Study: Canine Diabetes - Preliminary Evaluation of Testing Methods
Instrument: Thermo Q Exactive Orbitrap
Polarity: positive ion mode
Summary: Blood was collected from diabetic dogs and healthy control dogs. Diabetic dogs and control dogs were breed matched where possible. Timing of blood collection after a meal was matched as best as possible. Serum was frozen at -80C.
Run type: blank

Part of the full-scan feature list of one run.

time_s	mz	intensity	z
517	73.5316	1.3e5	-
517	83.5169	2.2e5	-
517	90.5067	1.7e5	-
517	102.1413	9.5e4	-
518	82.0191	1.3e5	-
518	90.5497	1.0e5	-
518	101.9250	8.2e4	-
518	83.0374	6.2e4	-
518	201.0955	6.1e4	-
518	363.2366	2.6e5	1
518	221.6086	1.4e5	2
518	82.5184	7.6e4	-
519	83.5168	2.5e5	-
519	91.5044	7.6e4	-
519	227.9822	8.3e4	-
519	90.5064	1.7e5	-
519	95.0438	2.4e5	-
519	77.9985	1.6e5	-
519	73.5316	1.4e5	-
519	97.5338	9.5e4	-
520	84.0445	9.6e4	-
520	89.0080	6.5e4	-
521	149.0446	6.6e4	-
521	190.0707	7.9e4	-
521	139.0517	3.3e5	-
521	212.1177	3.3e5	-
521	212.1404	1.4e5	-
521	70.5141	6.0e4	-
521	164.5582	1.1e5	-
521	95.0438	2.3e5	-
521	90.5483	1.2e5	-
521	88.5089	1.1e5	-
521	81.5396	6.1e4	-
522	79.0178	3.3e5	-
523	221.6087	3.5e5	2
523	83.5169	2.4e5	-
523	123.0453	6.2e4	-
523	77.9985	1.5e5	-
523	201.0956	1.5e5	2
523	385.2189	9.6e4	1
524	83.5168	2.0e5	-
524	82.5184	1.0e5	-
524	91.5045	8.4e4	-
524	90.5067	2.0e5	-
525	79.0178	3.3e5	-
525	238.1139	1.0e5	-
525	91.5045	8.1e4	-
525	419.2625	6.0e4	-
525	83.5168	2.2e5	-
525	102.1414	1.1e5	-
525	101.9250	7.5e4	-
526	90.5066	2.4e5	-
526	102.0061	3.0e5	-
526	83.0375	7.0e4	-
526	111.0802	6.9e4	-
526	147.0437	6.6e4	-
526	84.0637	2.7e5	-
526	95.0438	2.6e5	-
526	73.5315	1.4e5	-
526	142.5716	1.2e5	-
526	130.5620	2.6e5	-
526	83.5168	2.5e5	-
526	142.1224	1.6e5	-
526	77.9985	1.5e5	-
526	130.0860	1.4e5	-
526	88.5090	1.1e5	-
526	117.0279	9.7e4	-
526	150.0558	6.0e4	-
527	89.0597	3.6e5	-
527	194.1746	1.3e5	-
527	247.0845	1.1e5	-
527	101.0961	8.1e4	-
527	208.1902	2.5e5	1
527	186.0183	1.9e5	-
527	121.5567	1.8e5	-
527	217.1331	1.2e5	-
527	90.0086	1.1e5	-
527	70.5141	7.3e4	-
527	249.4935	6.3e4	-
527	73.5315	1.1e5	-
527	79.0178	3.4e5	-
527	90.5065	1.9e5	-
527	167.5571	1.0e5	-
528	102.0063	3.1e5	-
528	81.5008	6.0e4	-
528	238.1138	6.9e4	2
529	79.0178	3.0e5	-
529	88.5089	8.9e4	-
529	73.5316	1.2e5	-
530	99.0138	2.9e5	-
530	83.5169	2.3e5	-
530	102.1416	8.4e4	-
530	102.0067	3.1e5	-
530	95.0438	2.3e5	-
530	91.5045	9.9e4	-
530	163.0455	9.4e4	-
530	83.5168	2.3e5	-
531	197.1147	1.1e5	-
531	73.5316	1.4e5	-
531	140.0542	1.4e5	-
531	77.9985	1.3e5	-
531	175.1326	6.2e4	-
531	82.0191	1.4e5	-
532	109.0416	2.3e5	-
532	73.5316	1.5e5	-
532	90.5498	9.4e4	-
532	179.0633	1.8e5	-
532	82.5184	8.3e4	-
533	102.1409	1.5e5	-
533	245.1377	2.1e5	1
533	171.5646	1.4e5	2
533	91.5045	8.5e4	-
533	280.1747	6.7e4	-
533	285.1302	6.1e4	-
533	101.9253	1.4e5	-
534	88.0756	2.3e5	-
535	82.5184	7.9e4	-
535	217.1065	4.0e5	1
535	169.0569	8.0e4	-
535	81.5014	6.3e4	-
535	83.5169	2.5e5	-
535	77.9985	1.5e5	-
535	221.6086	8.7e4	-
535	79.0178	3.0e5	-
535	234.1330	1.1e5	-
535	345.2264	1.1e5	1
535	271.1145	7.3e4	-
536	363.2368	2.1e5	1
536	201.0955	1.0e5	-
536	257.1353	6.3e4	-
536	253.1767	2.7e5	1
536	195.1740	1.1e5	1
536	213.1844	1.1e5	-
536	177.1634	1.1e5	-
537	73.5316	1.4e5	-
537	146.4993	9.9e4	-
537	79.0178	3.2e5	-
537	331.2081	2.7e5	1
537	309.2263	2.6e5	1
537	83.5169	2.0e5	-
537	365.1197	1.8e5	1
537	326.2528	1.1e5	-
537	73.5316	1.6e5	-
537	77.9985	1.5e5	-
537	82.5184	7.5e4	-
538	83.5169	2.5e5	-
538	129.1273	1.3e5	-
538	91.5045	8.3e4	-
538	79.0178	2.9e5	-
539	79.0178	3.1e5	-
539	77.9985	1.3e5	-
540	88.5090	1.1e5	-
540	363.2367	2.8e5	1
540	201.0955	1.1e5	2
540	82.5371	4.4e5	-
540	221.6087	4.0e5	2
540	327.2158	9.4e4	-
540	291.1947	7.4e4	-
541	346.2298	7.4e4	-
541	88.5090	1.0e5	-
541	385.2190	7.8e4	1
542	224.1850	2.5e5	1
542	106.0287	1.9e5	-
542	83.0373	6.4e4	-
542	229.1406	2.9e5	-
542	79.0178	2.8e5	-
542	185.0229	4.2e5	-
542	153.0543	2.0e5	-
542	82.0191	1.3e5	-
542	89.0080	8.0e4	-
542	95.0438	2.8e5	-
543	82.5184	7.7e4	-
543	345.2264	3.8e5	-
543	88.0757	2.5e5	1
543	380.2635	2.3e5	1
543	72.0808	6.0e4	-
543	168.0157	3.3e5	-
544	83.5168	2.4e5	-
544	73.5316	1.4e5	-
544	177.1270	8.9e4	-
545	91.5045	1.1e5	-
545	79.0178	2.9e5	-
545	296.9698	8.0e4	-
546	83.5168	2.2e5	-
546	363.2367	1.7e5	-
546	201.0955	7.2e4	-
546	88.5090	1.1e5	-
546	101.9253	8.6e4	-
546	91.5045	9.0e4	-
547	73.5316	1.4e5	-
547	95.0438	2.5e5	-
547	79.0178	2.8e5	-
548	102.1411	9.6e4	-
548	119.0253	6.1e4	-
548	143.1064	1.2e5	-
548	90.0086	9.4e4	-
548	101.9279	7.7e4	-
549	95.0438	2.8e5	-
549	79.0178	3.1e5	-
549	102.0070	3.2e5	-
550	183.1377	1.1e5	-
550	70.5141	6.3e4	-
550	223.1301	1.3e5	-
550	159.1167	6.3e4	-
550	91.5045	9.9e4	-
551	83.5169	2.7e5	-
551	177.1270	2.1e5	1
551	199.1303	1.3e5	-
551	79.0178	2.8e5	-
551	77.9985	1.5e5	-
552	73.5316	1.5e5	-
552	177.1480	8.6e4	-
552	83.5168	2.3e5	-
553	269.1354	9.6e4	-
553	209.1163	7.6e4	-
553	88.5089	8.7e4	-
553	79.0178	2.7e5	-
553	219.1375	8.5e4	1
553	268.0851	1.2e5	1
553	90.0086	9.4e4	-
553	268.2112	8.6e4	-
554	175.5726	3.1e5	2
554	189.1118	3.0e5	1
554	73.5316	1.4e5	-
554	143.5514	1.1e5	-
554	125.0960	1.0e5	-
554	134.5459	8.5e4	-
554	251.1845	7.9e4	-
554	95.0437	2.3e5	-
554	140.0103	7.5e4	-
554	91.5044	1.1e5	-
555	73.5316	1.9e5	-
555	141.1272	7.3e4	-
555	83.5169	2.3e5	-
556	104.5318	1.6e5	-
556	82.0191	1.3e5	-
556	95.0437	2.8e5	-
556	77.9985	1.3e5	-
556	441.2451	7.8e4	-
557	79.0178	2.8e5	-
557	95.0438	2.3e5	-
557	91.5044	9.6e4	-
557	82.5184	7.2e4	-
558	88.5090	1.0e5	-
558	79.0178	2.8e5	-
558	91.5044	1.0e5	-
558	102.0622	2.8e5	-
559	77.9985	1.5e5	-
559	256.1685	8.0e4	-
559	83.5168	2.4e5	-
559	90.5498	8.6e4	-
559	79.0178	2.6e5	-
559	73.5316	1.5e5	-
559	205.0596	6.3e4	-
560	91.5044	9.9e4	-
560	99.0138	2.7e5	-
560	90.5068	2.4e5	-
560	236.1849	2.1e5	1
561	73.0647	2.1e5	-
561	101.9251	1.2e5	-
561	90.5483	1.1e5	-
561	144.5592	7.1e4	-
561	73.5316	1.4e5	-
561	83.0374	6.3e4	-
561	102.1411	1.4e5	-
561	156.0672	2.5e5	2
561	90.5067	2.4e5	-
561	77.9985	1.4e5	-
561	222.1693	1.0e5	-
561	101.9274	8.5e4	-
561	170.0463	8.4e4	-
561	112.0282	7.6e4	-
562	91.5045	1.2e5	-
562	102.0064	3.2e5	-
562	245.1376	7.4e4	-
562	123.5503	6.4e4	-
562	79.0177	2.6e5	-
562	161.0593	6.0e4	-
562	73.5316	1.3e5	-
562	102.1428	7.8e4	-
563	201.1119	9.2e4	-
563	95.0438	2.6e5	-
563	73.5316	1.3e5	-
564	83.5168	2.4e5	-
564	251.1612	2.5e5	1
564	79.0178	2.7e5	-
564	90.5068	2.4e5	-
564	73.5316	1.7e5	-
564	211.1688	9.4e4	-
564	114.5582	6.3e4	-
564	82.0190	1.2e5	-
565	102.1415	9.3e4	-
565	90.0086	9.8e4	-
566	83.5168	2.1e5	-
566	233.1163	7.2e4	-
566	151.1114	6.1e4	-
566	91.5045	1.1e5	-
566	90.5067	2.5e5	-
567	83.5168	2.3e5	-
567	113.0355	1.6e5	-
567	155.5045	1.1e5	-
567	367.2684	1.0e5	-
567	389.2500	1.4e5	1
567	216.1590	7.5e4	-
567	101.9258	6.4e4	-
567	384.2946	1.9e5	-
567	171.0053	1.4e5	-
568	77.9986	1.6e5	-
568	345.2263	3.9e5	1
568	83.5168	2.2e5	-
568	214.1222	9.1e4	-
568	239.1247	8.4e4	-
568	155.0594	1.1e5	-
568	82.5184	7.7e4	-
569	91.5045	1.2e5	-
569	212.6035	1.9e5	-
569	77.9985	1.5e5	-
569	367.2082	8.9e4	-
569	309.2052	6.2e4	-
569	90.5067	2.7e5	-
570	79.0178	2.8e5	-
570	441.2451	8.1e4	-
570	175.0568	6.6e4	-
570	83.5168	2.2e5	-
570	327.2157	2.7e5	1
570	73.5316	1.3e5	-
571	83.5168	2.5e5	-
571	291.1943	1.1e5	-
571	95.0438	2.9e5	-
571	90.5067	2.8e5	-
571	99.0138	2.8e5	-
571	91.5044	1.3e5	-
571	102.0066	3.5e5	-
571	109.0416	2.7e5	-
571	81.5011	6.2e4	-
571	88.5090	1.0e5	-
572	73.5316	1.4e5	-
572	130.1587	9.0e4	-
572	102.1409	8.4e4	-
572	79.0178	2.6e5	-
572	118.0464	9.1e4	-
572	441.2450	7.2e4	-
573	218.2109	3.4e5	1
573	90.0086	1.2e5	-
573	90.5067	2.7e5	-
573	73.5316	1.5e5	-
574	101.9257	6.8e4	-
574	95.0437	2.6e5	-
575	88.5089	1.1e5	-
575	112.0282	8.7e4	-
575	79.0178	2.7e5	-
575	227.1271	6.0e4	-
575	82.5371	4.0e5	-
575	90.5066	2.9e5	-
575	83.5168	2.4e5	-
575	73.5316	1.6e5	-
576	155.1063	1.4e5	-
576	198.1273	7.0e4	-
576	99.0138	2.6e5	-
576	77.9985	1.8e5	-
576	91.5044	1.4e5	-
576	126.0049	8.9e4	-
576	180.0441	6.2e4	-
577	95.0437	2.5e5	-
577	73.5316	1.5e5	-
577	79.0178	2.3e5	-
578	176.1064	1.0e5	-
578	345.2262	2.2e5	1
578	83.5168	1.9e5	-
578	367.2080	1.0e5	1
578	82.5184	8.4e4	-
578	161.0958	8.3e4	-
578	90.5499	8.0e4	-
578	212.6035	6.4e4	-
579	90.5067	2.8e5	-
579	214.1222	1.1e5	-
579	91.5044	1.1e5	-
579	90.5066	2.7e5	-
580	77.9985	1.4e5	-
580	83.5168	2.2e5	-
580	103.5316	1.2e5	-
580	73.5316	1.5e5	-
580	88.5090	1.0e5	-
580	90.5481	9.8e4	-
581	82.5371	3.8e5	-
581	95.0438	3.0e5	-
581	147.0619	2.5e5	-
581	91.5045	1.4e5	-
581	89.0080	1.1e5	-
581	125.0960	7.5e4	-
581	295.1509	6.1e4	-
582	181.1220	7.1e4	-
582	83.5168	2.2e5	-
582	73.5316	1.5e5	-
582	88.5090	1.2e5	-
582	82.5371	3.8e5	-
582	233.1741	3.2e5	1
582	90.5067	2.9e5	-
582	255.1562	2.2e5	1
582	250.2004	8.9e4	-
